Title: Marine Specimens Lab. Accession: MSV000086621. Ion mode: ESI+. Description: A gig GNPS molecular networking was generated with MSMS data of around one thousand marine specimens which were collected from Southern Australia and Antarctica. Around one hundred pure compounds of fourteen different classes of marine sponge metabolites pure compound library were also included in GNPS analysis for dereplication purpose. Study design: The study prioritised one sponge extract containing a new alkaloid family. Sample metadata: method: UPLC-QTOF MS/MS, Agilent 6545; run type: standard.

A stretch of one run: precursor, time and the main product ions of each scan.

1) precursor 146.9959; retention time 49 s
101.0450,9999  117.1191,2959  102.0514,1310  115.1085,1293  120.9337,1193

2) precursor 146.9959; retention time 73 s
104.1157,9999  118.1220,4462  104.1428,510

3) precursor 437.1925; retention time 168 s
437.1919,9999  407.1794,1147  258.0878,1066  303.1194,528  407.2043,151

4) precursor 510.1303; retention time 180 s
133.0612,9999  413.1454,5454  331.0296,1529  305.0712,677
